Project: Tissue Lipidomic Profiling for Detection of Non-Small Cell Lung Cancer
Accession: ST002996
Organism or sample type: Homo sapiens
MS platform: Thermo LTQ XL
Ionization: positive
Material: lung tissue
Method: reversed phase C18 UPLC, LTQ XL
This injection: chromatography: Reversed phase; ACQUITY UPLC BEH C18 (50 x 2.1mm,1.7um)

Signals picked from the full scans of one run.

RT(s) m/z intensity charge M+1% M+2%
611 102.0910 2.4e5 - - -
612 64.0152 2.6e5 1 1 -
613 84.0802 4.4e5 - - -
613 102.1272 4.3e5 - - -
613 123.0913 2.8e5 1 5 -
613 102.0909 2.7e5 - - -
616 123.0913 3.0e5 1 5 -
618 64.0152 2.6e5 - - -
619 84.0802 4.4e5 1 4 -
619 102.0910 2.6e5 - - -
620 123.0915 2.9e5 - - -
621 102.0909 2.6e5 - - -
622 102.1272 4.7e5 - - -
622 123.0913 3.2e5 - - -
622 64.0152 2.7e5 - - -
625 64.0152 2.5e5 - - -
626 768.5908 1.3e5 1 30 7
628 64.0152 2.4e5 - - -
629 121.1220 3.3e5 - - -
630 102.0909 2.7e5 - - -
630 64.0152 2.6e5 - - -
632 84.0803 4.5e5 - - -
634 84.0802 4.4e5 - - -
634 64.0152 2.5e5 - - -
635 102.1273 4.3e5 - - -
635 406.3294 1.6e5 - - -
636 123.0913 3.0e5 - - -
637 84.0802 4.2e5 - - -
637 64.0152 2.4e5 - - -
643 84.0802 4.1e5 - - -
643 123.0913 3.1e5 1 1 -
644 724.5284 3.0e5 1 24 3
646 121.1220 3.3e5 - - -
647 84.0802 4.5e5 - - -
648 84.0802 4.5e5 - - -
648 64.0152 2.5e5 - - -
648 59.0598 1.1e5 - - -
650 102.1272 4.3e5 - - -
652 84.0802 4.7e5 - - -
653 680.4813 6.5e5 1 35 3
653 64.0152 2.7e5 - - -
654 102.0909 3.0e5 - - -
655 59.0598 1.5e5 - - -
657 121.1220 3.7e5 - - -
657 102.0909 3.0e5 - - -
658 102.1272 4.2e5 - - -
658 59.0598 1.4e5 - - -
660 102.1273 4.2e5 - - -
660 64.0151 2.5e5 1 1 -
661 123.0913 2.9e5 - - -
661 59.0597 1.2e5 - - -
663 102.1272 4.5e5 - - -
663 84.0802 4.4e5 - - -
663 102.0909 3.1e5 - - -
664 123.0914 2.6e5 - - -
665 84.0802 4.7e5 - - -
665 560.5004 1.7e5 1 19 -
668 61.0642 1.1e5 - - -
668 81.6201 9.7e4 - - -
669 538.5191 1.1e6 1 31 2
671 102.1272 3.7e5 - - -
673 84.0802 5.0e5 - - -
674 734.5703 2.7e6 1 45 5
674 102.0909 3.1e5 - - -
674 81.6201 1.5e5 - - -
675 84.0802 4.9e5 - - -
676 59.0597 3.3e5 - - -
677 61.0642 1.4e5 - - -
678 121.1219 4.1e5 - - -
678 102.0908 3.2e5 - - -
679 84.0801 4.7e5 - - -
679 59.0597 3.8e5 - - -
680 84.5107 1.5e5 - - -
681 103.1111 1.0e5 - - -
682 84.0802 4.7e5 - - -
683 121.1218 4.2e5 - - -
684 84.0801 4.9e5 - - -
684 102.1271 3.9e5 - - -
684 59.0597 3.6e5 - - -
686 84.5107 2.7e5 - - -
687 102.0908 3.5e5 - - -
688 59.0597 4.9e5 - - -
688 61.0641 1.6e5 - - -
689 84.0801 5.2e5 - - -
689 84.5107 2.9e5 - - -
691 760.5859 5.2e6 1 46 10
691 59.0597 5.4e5 1 2 -
691 84.6222 1.3e5 - - -
692 59.0597 5.0e5 1 2 -
692 121.1218 4.3e5 - - -
692 102.0908 3.3e5 - - -
692 61.0641 1.6e5 - - -
693 84.0801 5.0e5 - - -
694 59.0597 4.4e5 - - -
694 61.0641 1.5e5 - - -
695 64.0151 2.1e5 - - -
695 84.6222 9.9e4 - - -
698 123.0912 3.0e5 - - -
698 64.0151 2.2e5 - - -
700 84.0801 5.0e5 - - -
700 102.1272 3.6e5 - - -
703 103.1111 1.0e5 - - -
704 810.6016 7.3e5 1 37 5
704 64.0151 2.2e5 - - -
704 786.6003 1.9e5 - - -
705 102.1272 3.7e5 - - -
705 102.0908 3.2e5 - - -
705 59.0598 2.7e5 - - -
708 102.1272 4.2e5 - - -
708 123.0913 3.1e5 - - -
708 64.0152 2.2e5 - - -
709 59.0597 2.8e5 - - -
710 84.0801 5.3e5 - - -
710 64.0151 2.3e5 - - -
714 64.0151 2.3e5 - - -
715 121.1219 3.8e5 - - -
715 61.0642 9.1e4 - - -
716 102.0909 2.9e5 - - -
717 84.0802 4.7e5 - - -
718 102.1272 4.2e5 - - -
720 121.1220 3.5e5 - - -
721 102.1273 4.0e5 - - -
722 121.1220 3.8e5 - - -
722 102.0909 3.0e5 - - -
722 103.1112 9.1e4 - - -
724 84.0802 4.4e5 - - -
725 102.1272 4.6e5 - - -
725 123.0913 3.1e5 - - -
726 64.0152 2.6e5 - - -
730 64.0152 2.2e5 - - -
731 102.1272 4.4e5 - - -
732 61.0642 1.0e5 - - -
733 84.0802 4.7e5 - - -
735 84.0803 4.5e5 - - -
736 786.6023 6.3e5 1 38 4
736 123.0914 2.9e5 - - -
737 121.1220 3.7e5 - - -
737 102.0909 2.9e5 - - -
738 123.0913 2.9e5 - - -
738 64.0152 2.5e5 - - -
738 59.0598 1.0e5 - - -
740 121.1220 3.5e5 - - -
742 123.0914 2.9e5 - - -
744 102.0909 2.8e5 - - -
746 84.0802 4.5e5 - - -
746 102.1273 4.3e5 - - -
748 121.1220 3.5e5 - - -
748 123.0914 3.0e5 - - -
748 64.0152 2.7e5 - - -
752 84.0803 4.3e5 - - -
755 84.0802 4.6e5 - - -
756 102.0910 2.7e5 - - -
757 123.0914 3.0e5 - - -
758 84.0802 4.5e5 - - -
758 102.1273 4.4e5 - - -
758 121.1221 3.3e5 - - -
758 102.0909 2.8e5 - - -
759 64.0152 2.5e5 - - -
760 121.1220 3.7e5 - - -
763 718.5758 6.2e5 1 34 3
763 102.0909 2.7e5 - - -
764 64.0152 2.6e5 - - -
765 123.0913 2.9e5 - - -
767 102.0909 2.7e5 - - -
769 123.0914 2.9e5 - - -
770 103.1112 9.4e4 - - -
771 84.0802 4.4e5 - - -
771 64.0152 2.5e5 - - -
772 121.1220 3.7e5 - - -
773 84.0802 4.6e5 - - -
773 64.0152 2.4e5 - - -
775 102.1273 4.3e5 - - -
776 102.0909 2.8e5 - - -
777 121.1220 3.4e5 - - -
777 64.0152 2.3e5 - - -
778 102.1273 4.3e5 - - -
779 123.0914 2.8e5 - - -
782 84.0802 4.6e5 - - -
784 102.1273 4.3e5 - - -
784 123.0913 3.0e5 - - -
785 84.0802 4.5e5 - - -
788 103.1112 9.8e4 - - -
790 84.0802 4.6e5 - - -
790 102.0909 3.1e5 - - -
791 64.0152 2.3e5 - - -
793 64.0152 2.9e5 - - -
793 59.0598 1.5e5 - - -
793 61.0642 1.0e5 - - -
794 84.0802 4.8e5 - - -
794 102.1272 4.6e5 - - -
794 121.1220 3.9e5 - - -
794 123.0913 2.9e5 - - -
796 720.5902 1.4e5 1 23 4
797 123.0913 3.3e5 - - -
797 102.0909 2.8e5 - - -
799 84.0802 4.7e5 - - -
800 102.0909 2.6e5 - - -
801 102.1272 4.7e5 - - -
801 746.6067 2.4e5 1 25 3
803 121.1220 3.4e5 - - -
